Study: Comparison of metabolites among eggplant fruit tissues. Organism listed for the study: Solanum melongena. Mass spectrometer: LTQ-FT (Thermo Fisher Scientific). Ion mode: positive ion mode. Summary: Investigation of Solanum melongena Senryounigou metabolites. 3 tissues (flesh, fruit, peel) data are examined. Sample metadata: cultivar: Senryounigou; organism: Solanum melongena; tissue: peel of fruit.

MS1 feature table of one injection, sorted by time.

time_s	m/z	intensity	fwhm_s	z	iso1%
3291	613.470	1.3e3	32	-	-
3291	1134.795	1.0e3	43	-	-
3291	1118.654	9.9e2	86	-	-
3291	807.606	6.4e2	20	-	-
3291	806.604	4.7e2	35	-	-
3291	872.554	4.4e2	26	-	-
3294	1101.715	4.2e3	15	-	-
3294	1146.756	2.0e3	43	1	58
3294	723.496	1.2e3	23	-	-
3294	1384.816	8.8e2	26	-	-
3294	792.502	7.3e2	37	-	-
3294	566.862	5.2e2	18	-	-
3294	306.739	5.2e2	38	-	-
3297	845.589	1.1e3	32	-	-
3297	793.483	5.1e2	26	-	-
3299	775.536	3.7e3	37	1	54
3299	654.509	1.1e3	32	-	-
3299	1119.632	6.9e2	49	-	-
3299	306.742	6.3e2	20	-	-
3299	306.735	5.5e2	32	-	-
3299	566.852	4.6e2	32	-	-
3302	613.458	1.8e3	32	-	-
3302	613.508	1.6e3	34	1	34
3305	583.415	1.2e3	26	-	-
3305	1104.714	7.4e2	26	-	-
3305	613.432	6.8e2	49	-	-
3305	1102.605	5.8e2	51	-	-
3305	1135.838	5.5e2	15	-	-
3305	775.563	4.8e2	23	-	-
3305	793.545	4.4e2	17	-	-
3305	794.511	4.2e2	20	-	-
3308	1102.636	7.5e2	20	-	-
3311	1133.880	8.9e2	69	-	-
3311	741.507	5.6e2	43	-	-
3311	871.602	4.9e2	23	-	-
3311	614.472	4.3e2	20	-	-
3317	1123.821	1.1e3	96	-	-
3317	378.015	1.1e3	17	-	-
3317	562.322	9.3e2	96	-	-
3317	1134.711	8.5e2	29	-	-
3317	1120.696	7.3e2	38	-	-
3317	188.017	6.2e2	35	-	-
3317	797.517	5.5e2	35	-	-
3320	378.039	1.4e3	17	-	-
3320	540.613	1.1e3	17	-	-
3320	376.061	4.0e2	26	-	-
3323	1124.760	1.9e3	85	1	42
3323	561.839	6.9e2	32	-	-
3326	376.019	1.1e3	55	-	-
3326	1123.898	6.0e2	91	-	-
3326	1134.839	5.6e2	23	-	-
3328	1494.470	8.4e2	35	-	-
3328	1082.614	7.2e2	29	-	-
3328	1123.289	5.4e2	23	-	-
3328	236.180	4.6e2	23	-	-
3328	1124.259	4.3e2	29	-	-
3328	117.589	4.3e2	64	-	-
3331	728.523	1.1e3	62	-	-
3331	1125.562	9.4e2	122	-	-
3331	610.297	5.7e2	26	-	-
3331	871.478	3.9e2	15	-	-
3334	1124.478	7.6e2	61	3	126
3334	561.780	5.3e2	65	-	-
3334	379.031	4.4e2	52	-	-
3337	1123.584	2.1e3	99	-	-
3337	1125.710	2.1e3	96	-	-
3337	1124.742	2.1e3	110	-	-
3337	1083.688	8.2e2	52	-	-
3337	1123.863	7.3e2	59	-	-
3337	235.189	6.0e2	26	-	-
3337	561.842	5.4e2	35	2	86
3337	561.855	5.3e2	20	-	-
3340	378.045	8.2e2	23	-	-
3343	561.820	1.4e3	94	-	-
3343	726.508	1.1e3	56	-	-
3343	570.327	6.0e2	23	-	-
3346	1125.746	1.0e3	91	-	-
3346	1140.492	5.4e2	38	-	-
3346	1102.579	4.0e2	23	-	-
3346	376.011	3.5e2	29	-	-
3349	727.510	8.2e2	38	-	-
3349	685.480	7.1e2	52	-	-
3349	1101.533	6.0e2	44	-	-
3352	702.506	1.1e3	62	-	-
3352	378.016	1.1e3	20	-	-
3352	1122.640	6.2e2	18	-	-
3352	1133.582	5.9e2	38	-	-
3355	1123.757	2.9e3	99	-	-
3355	711.497	6.6e2	38	-	-
3355	561.841	5.8e2	41	-	-
3358	1103.720	1.0e3	32	-	-
3358	738.507	8.1e2	27	-	-
3358	570.826	5.5e2	32	-	-
3358	1123.407	5.3e2	44	-	-
3358	1102.535	4.8e2	12	-	-
3358	1139.525	4.6e2	76	-	-
3358	872.528	4.0e2	59	-	-
3360	754.539	1.2e3	41	-	-
3360	1124.783	1.1e3	93	-	-
3360	871.551	7.7e2	53	-	-
